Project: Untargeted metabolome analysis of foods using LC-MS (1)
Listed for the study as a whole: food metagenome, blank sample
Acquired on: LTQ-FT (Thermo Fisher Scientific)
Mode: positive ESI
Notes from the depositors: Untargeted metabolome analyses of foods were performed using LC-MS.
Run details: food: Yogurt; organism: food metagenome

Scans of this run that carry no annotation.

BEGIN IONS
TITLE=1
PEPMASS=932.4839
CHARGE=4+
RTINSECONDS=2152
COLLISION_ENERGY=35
750.938 84
774.582 72
798.242 324
799.184 53
803.671 90
822.799 65
860.491 197
865.639 661
870.898 158
891.231 53
895.646 104
953.606 55
988.339 61
994.471 87
1117.916 183
1132.448 309
1133.348 61
1137.188 53
1153.245 84
1153.864 83
1160.922 380
1193.852 291
1196.958 65
1200.598 73
1225.522 83
1240.395 121
1281.432 96
1290.025 999
1290.843 216
1904.846 89
1906.725 80
1911.030 56
1968.933 119
1977.840 63
1984.350 61
1993.930 101
END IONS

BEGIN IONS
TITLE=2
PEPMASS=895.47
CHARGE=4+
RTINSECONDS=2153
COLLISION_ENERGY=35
664.195 64
692.972 42
701.821 47
725.596 95
732.475 36
746.458 36
754.612 173
755.374 117
816.502 999
829.590 101
833.998 208
847.404 53
849.576 139
854.252 111
858.756 205
882.457 50
939.290 43
945.229 143
967.491 43
985.516 94
995.658 41
1083.401 56
1088.027 85
1105.774 39
1111.671 555
1132.429 376
1138.867 42
1144.669 518
1224.346 107
1405.690 40
1476.557 38
1918.234 64
1951.793 100
1955.718 254
1966.681 47
1998.080 192
END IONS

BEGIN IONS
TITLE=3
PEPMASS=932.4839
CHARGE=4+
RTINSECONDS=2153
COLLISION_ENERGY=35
751.185 125
774.457 73
798.297 316
799.237 72
803.790 64
806.290 71
822.900 107
860.552 185
865.862 999
866.668 83
871.205 143
886.791 67
891.356 74
893.032 64
895.967 275
954.397 73
985.461 67
994.312 64
994.940 77
1118.312 74
1132.471 305
1133.420 168
1137.526 74
1153.439 79
1161.119 436
1194.035 261
1194.685 128
1200.526 65
1240.466 82
1281.654 132
1290.097 694
1291.064 375
1928.127 62
1944.972 63
1993.835 68
1995.367 164
END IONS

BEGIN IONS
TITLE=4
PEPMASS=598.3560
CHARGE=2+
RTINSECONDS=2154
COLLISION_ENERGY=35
244.140 315
245.137 24
440.253 339
441.311 44
498.583 43
525.651 48
544.327 44
553.402 80
554.497 25
589.508 41
643.452 99
644.622 30
652.371 26
756.507 675
757.602 231
867.635 22
952.593 999
953.612 413
END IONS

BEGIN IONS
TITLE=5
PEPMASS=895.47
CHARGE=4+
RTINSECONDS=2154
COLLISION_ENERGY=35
640.462 34
701.758 64
725.581 64
732.605 39
746.473 34
754.568 91
755.343 95
816.548 576
829.495 50
834.035 103
849.547 50
854.300 99
858.757 150
911.553 30
939.271 58
945.305 115
985.477 45
1050.460 33
1083.368 57
1088.051 44
1105.865 39
1111.672 319
1132.413 292
1144.653 398
1224.198 77
1946.181 70
1958.820 999
1962.434 246
1970.658 31
1972.567 94
1975.871 114
1987.341 68
1989.564 55
1990.293 110
1993.018 119
1999.191 50
END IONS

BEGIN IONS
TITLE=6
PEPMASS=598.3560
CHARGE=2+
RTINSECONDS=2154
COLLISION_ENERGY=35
244.119 289
245.111 41
440.295 344
441.335 66
489.425 23
498.516 55
525.754 36
544.360 44
553.367 87
554.489 28
589.787 85
643.390 101
644.556 46
652.410 27
756.502 689
757.514 256
758.564 58
867.493 22
952.594 999
953.625 490
954.697 146
END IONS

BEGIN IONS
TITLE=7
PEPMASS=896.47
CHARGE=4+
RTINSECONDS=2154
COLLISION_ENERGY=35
701.986 63
725.642 92
732.791 54
754.596 67
755.499 126
816.916 999
829.844 79
834.305 184
849.767 161
854.593 158
859.131 378
882.911 61
945.426 102
946.193 61
985.515 57
1083.630 59
1088.266 49
1112.114 503
1132.631 330
1133.547 75
1144.823 239
1145.538 337
1224.567 83
1867.207 49
1945.622 179
1950.916 58
1952.805 137
1954.324 57
1970.728 102
1974.849 79
1976.356 134
1980.809 122
1983.577 221
1989.879 356
1992.737 235
1997.725 66
END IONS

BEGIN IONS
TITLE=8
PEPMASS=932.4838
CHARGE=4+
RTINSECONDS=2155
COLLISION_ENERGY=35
640.661 82
750.867 90
774.754 159
798.007 289
798.678 174
803.764 150
860.499 215
861.986 83
865.829 999
866.648 111
871.139 204
891.169 91
895.741 257
961.237 72
985.570 90
994.363 94
1094.319 95
1117.886 137
1132.356 217
1133.136 232
1137.567 110
1153.457 172
1161.241 597
1194.217 255
1240.535 98
1280.925 93
1289.995 866
1290.917 521
1902.064 142
1970.507 80
1971.895 310
1985.080 133
1986.760 313
1987.996 86
1989.410 113
1990.777 246
END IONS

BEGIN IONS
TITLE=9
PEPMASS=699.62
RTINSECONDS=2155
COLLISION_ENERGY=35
203.127 80
217.158 296
316.041 51
345.353 87
385.266 72
403.194 72
436.231 65
472.248 148
490.294 171
516.778 122
543.356 607
544.427 91
546.576 57
558.964 57
561.112 342
562.089 103
583.332 95
592.641 105
599.318 159
612.060 66
628.776 88
630.181 97
634.370 59
636.263 776
642.065 50
649.624 83
652.940 48
656.371 155
658.251 70
669.986 257
674.297 567
675.056 162
681.322 75
686.338 999
687.434 49
690.741 351
END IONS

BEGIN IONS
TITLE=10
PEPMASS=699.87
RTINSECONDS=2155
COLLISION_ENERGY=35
199.095 38
217.161 217
316.025 37
346.359 33
427.300 36
472.200 58
483.510 34
490.468 137
516.879 41
543.398 362
544.332 35
561.146 256
562.366 105
597.459 46
598.469 112
603.115 46
608.604 62
626.439 101
630.237 65
636.259 540
638.390 67
640.206 48
640.948 68
645.559 225
647.914 37
649.433 124
656.482 116
658.449 36
659.726 34
668.763 40
669.903 99
672.214 41
674.361 353
684.100 76
686.397 999
690.548 812
END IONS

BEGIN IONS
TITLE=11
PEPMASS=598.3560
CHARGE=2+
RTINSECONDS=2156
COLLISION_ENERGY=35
244.135 356
245.153 49
440.263 412
441.376 67
490.029 22
498.339 32
499.040 38
525.439 33
526.164 28
544.407 53
553.443 95
554.539 22
589.618 105
643.565 104
644.505 27
652.383 33
756.474 801
757.532 283
758.507 65
867.593 24
934.661 21
952.653 999
953.621 546
954.686 143
END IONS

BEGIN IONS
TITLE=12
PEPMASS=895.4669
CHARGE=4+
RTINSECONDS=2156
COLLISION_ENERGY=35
640.734 48
664.255 45
702.137 119
726.039 81
754.576 44
755.534 156
816.306 42
816.906 999
825.311 45
829.844 64
834.425 187
849.848 153
850.780 43
854.440 85
855.153 47
859.137 471
945.419 66
985.520 46
986.637 44
1088.355 80
1105.796 48
1112.073 459
1112.983 83
1132.636 316
1133.525 165
1144.948 454
1145.583 314
1225.380 45
1897.265 44
1942.163 85
1972.632 45
1977.917 164
1987.130 66
1990.845 67
1994.826 67
1999.118 179
END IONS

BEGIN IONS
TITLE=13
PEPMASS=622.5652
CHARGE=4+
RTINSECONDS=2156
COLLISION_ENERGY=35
234.140 28
411.822 24
550.669 34
559.961 40
581.577 22
586.161 58
594.288 111
607.264 28
609.409 127
613.899 222
675.651 66
690.224 23
702.997 40
703.681 30
709.283 109
746.325 104
752.454 999
769.418 36
775.306 273
776.034 50
781.419 845
890.699 38
1908.059 65
1921.514 25
1937.183 41
1940.729 29
1941.394 146
1960.918 47
1962.624 25
1965.483 46
1973.633 115
1978.513 25
1989.546 45
1990.828 32
1994.487 57
1996.645 34
END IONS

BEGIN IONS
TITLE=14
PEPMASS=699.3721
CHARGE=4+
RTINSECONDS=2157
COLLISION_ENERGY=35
636.229 41
686.228 43
690.653 34
739.624 34
745.645 145
763.427 22
769.411 85
798.350 66
854.442 97
860.347 999
861.158 31
953.914 25
1132.375 20
1915.481 21
1979.966 21
1986.138 22
END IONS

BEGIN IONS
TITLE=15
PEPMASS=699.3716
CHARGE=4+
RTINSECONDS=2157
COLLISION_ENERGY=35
543.278 22
636.473 24
686.247 39
690.633 40
739.600 26
740.291 22
745.785 151
769.387 62
798.417 62
854.549 83
860.444 999
861.603 24
1132.391 22
1950.405 22
1953.411 57
1957.883 32
1964.234 42
1977.988 41
1982.222 25
END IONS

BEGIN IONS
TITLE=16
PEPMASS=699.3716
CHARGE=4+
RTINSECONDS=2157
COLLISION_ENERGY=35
217.135 21
543.248 25
686.173 63
739.581 66
745.575 172
763.245 20
769.300 71
798.232 70
848.400 25
854.356 114
860.261 999
953.570 22
1132.220 31
1952.806 24
1970.425 44
1976.679 29
1984.792 39
1990.404 110
1991.300 37
1997.791 43
END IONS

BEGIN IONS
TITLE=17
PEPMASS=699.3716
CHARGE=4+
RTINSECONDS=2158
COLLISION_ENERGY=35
636.469 37
686.361 28
690.868 39
739.829 29
745.774 123
769.577 58
798.306 49
854.673 81
860.556 999
1937.304 37
1969.668 43
1975.934 29
1984.569 51
END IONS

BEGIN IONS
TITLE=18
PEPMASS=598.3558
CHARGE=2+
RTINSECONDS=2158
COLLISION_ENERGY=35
227.177 20
244.136 338
245.202 38
440.269 390
441.241 86
489.885 24
498.415 27
525.456 39
544.292 53
553.405 83
554.375 26
589.525 57
643.468 119
644.471 38
652.244 23
756.518 749
757.529 283
758.593 49
952.650 999
953.633 521
954.705 123
END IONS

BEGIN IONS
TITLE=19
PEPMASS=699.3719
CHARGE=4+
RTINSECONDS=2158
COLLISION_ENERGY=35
543.258 20
674.276 28
686.279 26
739.673 48
745.674 150
769.297 43
798.431 66
854.450 73
860.351 999
861.143 34
953.758 23
1988.029 24
1998.853 92
END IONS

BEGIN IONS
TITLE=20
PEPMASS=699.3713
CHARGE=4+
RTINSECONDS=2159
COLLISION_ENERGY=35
636.333 27
686.205 28
690.737 25
739.703 33
745.794 112
769.269 83
798.539 70
817.633 23
854.082 23
854.701 74
860.452 999
953.940 22
1943.294 32
END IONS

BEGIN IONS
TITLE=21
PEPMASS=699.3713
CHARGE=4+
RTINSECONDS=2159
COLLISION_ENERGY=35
543.296 29
636.211 21
686.198 36
690.525 22
739.658 55
745.645 154
763.388 25
769.238 85
798.216 62
854.413 131
860.289 999
953.740 25
1923.036 29
1938.145 26
1944.257 37
1958.422 22
1971.586 30
1978.824 53
1990.880 33
1996.553 26
END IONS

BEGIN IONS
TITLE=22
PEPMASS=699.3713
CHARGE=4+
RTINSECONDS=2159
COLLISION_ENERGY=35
543.367 20
686.527 51
690.633 54
739.859 39
745.662 138
746.334 44
769.424 73
798.673 59
854.566 87
860.571 999
1974.375 25
1991.879 32
1996.192 71
END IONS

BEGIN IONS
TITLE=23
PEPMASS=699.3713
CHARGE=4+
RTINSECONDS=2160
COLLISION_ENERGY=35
372.290 33
503.208 92
528.343 36
562.898 61
613.451 64
627.255 185
628.002 45
636.002 82
641.404 31
659.379 112
660.614 151
669.593 100
683.950 103
684.798 36
691.718 68
692.593 999
725.748 53
726.440 142
727.517 34
746.651 93
855.527 79
861.665 798
881.650 35
882.492 159
883.460 41
899.500 47
1016.545 111
1124.619 34
1145.519 70
1868.679 36
1885.846 70
1957.923 39
1992.747 46
1995.050 38
1997.838 104
1999.383 31
END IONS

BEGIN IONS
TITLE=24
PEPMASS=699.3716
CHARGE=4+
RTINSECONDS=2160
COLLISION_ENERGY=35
543.303 29
636.140 30
686.171 36
739.783 50
745.695 179
763.408 34
769.320 78
798.193 59
854.265 102
860.257 999
1132.439 21
1919.773 61
1925.035 21
1945.810 24
1978.589 109
1999.418 42
END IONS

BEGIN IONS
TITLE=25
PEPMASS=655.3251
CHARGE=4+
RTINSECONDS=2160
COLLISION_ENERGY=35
592.806 30
594.917 37
596.368 33
600.589 31
614.482 48
637.730 69
638.400 39
640.295 31
642.264 92
646.656 135
719.350 75
747.096 29
752.969 80
790.161 99
796.062 874
819.070 282
825.053 999
956.387 32
1949.627 34
1967.712 28
1983.138 23
1986.283 113
1986.990 41
1990.569 46
1997.357 33
1998.582 25
END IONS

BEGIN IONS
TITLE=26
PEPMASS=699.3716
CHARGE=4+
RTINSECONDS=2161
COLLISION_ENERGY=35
636.268 23
686.378 37
690.729 49
740.092 34
745.760 190
769.185 33
769.801 41
798.442 49
854.665 96
860.592 999
1938.120 50
1955.335 46
1971.822 45
1992.177 24
END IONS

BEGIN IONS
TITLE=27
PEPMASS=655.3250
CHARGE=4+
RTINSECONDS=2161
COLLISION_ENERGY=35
592.930 36
594.971 32
596.271 25
614.626 33
619.047 46
638.069 152
642.265 102
646.709 173
719.513 75
752.507 22
753.237 80
790.165 93
796.212 859
800.683 49
813.180 23
819.202 304
825.186 999
1963.856 40
1989.445 57
1991.922 40
1995.908 24
1998.491 127
1999.266 32
END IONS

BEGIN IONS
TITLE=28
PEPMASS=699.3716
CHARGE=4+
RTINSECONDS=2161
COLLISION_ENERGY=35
372.147 47
503.356 61
528.340 52
613.343 102
627.205 200
627.969 66
636.004 91
659.347 120
660.435 103
661.127 52
669.584 116
683.392 35
684.050 127
687.253 36
691.634 87
692.588 999
725.700 35
726.456 177
743.576 46
746.290 57
747.020 106
772.392 39
855.689 85
861.059 152
861.698 926
882.486 218
883.471 35
899.551 62
996.613 41
1016.483 125
1145.497 89
1253.576 36
1803.399 37
1861.869 44
1958.068 36
1961.742 75
END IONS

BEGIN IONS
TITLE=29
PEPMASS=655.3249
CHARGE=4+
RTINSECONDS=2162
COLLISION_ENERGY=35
234.211 22
477.384 21
594.854 34
599.623 29
600.742 23
614.697 43
619.143 47
637.712 56
638.319 63
639.745 60
642.263 119
646.773 156
712.222 25
719.470 95
753.065 148
790.198 141
796.110 850
813.177 37
819.103 294
825.104 999
956.138 34
1936.746 23
1955.875 33
1976.043 59
1981.225 31
1984.371 24
END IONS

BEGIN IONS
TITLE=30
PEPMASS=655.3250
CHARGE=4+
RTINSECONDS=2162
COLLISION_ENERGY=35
477.454 33
592.937 33
594.612 80
600.492 42
614.546 72
618.865 57
637.910 118
640.010 56
642.099 100
642.714 23
646.641 131
690.309 23
719.279 95
746.862 49
752.963 156
789.987 136
796.016 999
796.729 52
800.279 45
813.066 24
819.009 337
824.983 936
956.355 32
1892.268 32
1931.903 70
1949.066 27
1966.275 27
1967.291 58
1969.405 50
1973.509 59
1978.579 24
1983.637 228
1986.948 33
1991.860 36
1994.813 45
1997.778 29
END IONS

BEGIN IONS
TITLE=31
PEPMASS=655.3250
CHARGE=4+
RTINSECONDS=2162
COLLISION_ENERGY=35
592.879 23
594.927 47
600.551 34
614.531 39
619.158 38
638.043 118
640.132 50
642.254 107
646.701 187
719.345 87
747.138 51
753.088 104
790.026 89
795.431 30
796.186 999
800.306 36
819.264 293
825.215 894
1921.756 20
1944.678 48
1967.644 27
1995.858 22
END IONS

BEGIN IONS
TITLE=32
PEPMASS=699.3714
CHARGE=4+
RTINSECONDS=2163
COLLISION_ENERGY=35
503.307 58
528.270 43
562.963 35
613.456 53
626.852 65
627.509 155
636.002 63
642.410 27
659.333 100
660.620 149
669.443 75
683.696 81
684.549 55
687.012 30
692.484 999
725.905 56
726.605 124
740.604 51
746.712 100
770.151 33
772.420 41
799.525 45
855.703 64
861.612 680
881.842 29
882.544 169
899.592 53
996.317 36
1016.476 89
1124.581 36
1145.609 46
1929.708 27
1952.492 33
1960.573 58
1981.445 43
1989.297 118
END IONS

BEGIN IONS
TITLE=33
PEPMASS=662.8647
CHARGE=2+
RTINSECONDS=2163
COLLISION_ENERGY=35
267.147 21
285.143 185
520.886 226
570.343 51
729.516 55
830.604 47
1040.638 999
1041.666 30
END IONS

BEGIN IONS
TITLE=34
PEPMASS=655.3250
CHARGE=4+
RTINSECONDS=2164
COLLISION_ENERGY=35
477.421 32
592.748 21
595.005 59
600.547 55
610.202 37
614.588 36
618.973 52
637.764 67
638.381 75
640.085 52
642.268 98
646.806 180
719.367 80
720.019 22
747.117 35
753.094 176
790.246 112
796.091 902
800.709 26
813.032 27
819.074 327
825.102 999
956.307 32
1860.327 24
1945.309 33
1953.080 22
1968.580 33
1979.306 42
1984.426 47
1989.435 21
1998.661 24
END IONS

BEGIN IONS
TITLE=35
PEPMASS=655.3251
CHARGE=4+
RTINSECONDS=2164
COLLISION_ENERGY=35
234.117 24
592.952 22
594.975 52
600.701 42
615.124 29
619.057 57
637.899 117
638.529 27
640.371 22
642.306 133
646.799 248
719.471 89
753.056 154
790.258 120
794.206 23
796.198 933
797.117 41
800.788 48
819.153 360
819.969 20
824.591 49
825.225 999
956.503 20
1842.851 25
1865.185 31
1935.147 36
1940.851 113
1948.628 70
1954.614 28
1967.644 27
1972.597 56
1988.197 74
1990.185 57
1993.721 73
1994.935 26
1999.454 54
END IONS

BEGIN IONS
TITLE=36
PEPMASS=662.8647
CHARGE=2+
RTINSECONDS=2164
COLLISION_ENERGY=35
285.217 175
520.895 212
570.450 60
596.383 31
729.538 54
816.063 25
830.648 42
1040.678 999
END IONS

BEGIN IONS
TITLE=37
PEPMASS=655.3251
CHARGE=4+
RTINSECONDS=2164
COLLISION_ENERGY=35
477.549 36
592.805 45
594.914 47
599.483 30
600.749 29
614.442 34
618.926 35
637.878 107
639.948 42
642.237 103
646.825 118
719.274 128
746.889 33
752.956 202
789.984 80
793.748 25
795.973 983
796.999 28
800.401 26
812.927 30
818.870 285
824.953 999
825.864 31
891.760 23
956.307 55
1891.564 24
1923.278 73
1961.132 21
1973.274 42
1983.788 52
1994.620 31
END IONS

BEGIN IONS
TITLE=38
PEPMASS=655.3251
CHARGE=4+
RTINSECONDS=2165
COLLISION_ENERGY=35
234.131 24
594.886 42
596.678 21
600.411 41
614.803 40
619.021 36
638.133 102
642.176 48
642.816 58
646.769 219
719.368 88
720.032 41
747.108 35
753.227 125
790.263 89
796.091 678
796.720 358
813.284 20
819.192 286
819.906 66
824.475 23
825.337 999
956.442 24
1923.290 24
1926.068 31
1938.658 27
1947.481 25
1971.264 44
1983.099 20
1985.245 39
END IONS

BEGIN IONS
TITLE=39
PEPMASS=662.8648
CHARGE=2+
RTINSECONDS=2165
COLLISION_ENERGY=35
285.210 147
520.887 191
570.397 74
729.412 39
830.588 37
1040.655 999
END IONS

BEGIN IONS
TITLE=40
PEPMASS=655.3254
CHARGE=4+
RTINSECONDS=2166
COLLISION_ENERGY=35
234.216 29
477.327 35
592.613 25
594.990 54
596.211 26
599.508 28
600.573 26
614.466 55
619.017 39
637.907 129
640.009 37
642.123 99
646.546 133
690.448 28
719.332 113
747.035 52
752.459 27
753.098 137
790.057 155
795.949 999
800.373 79
813.113 35
818.992 366
824.990 997
825.757 25
1918.784 94
1935.823 30
1940.147 129
1949.756 69
1970.209 94
1972.619 29
1982.176 27
1987.739 103
1990.659 40
1993.682 85
1994.922 317
END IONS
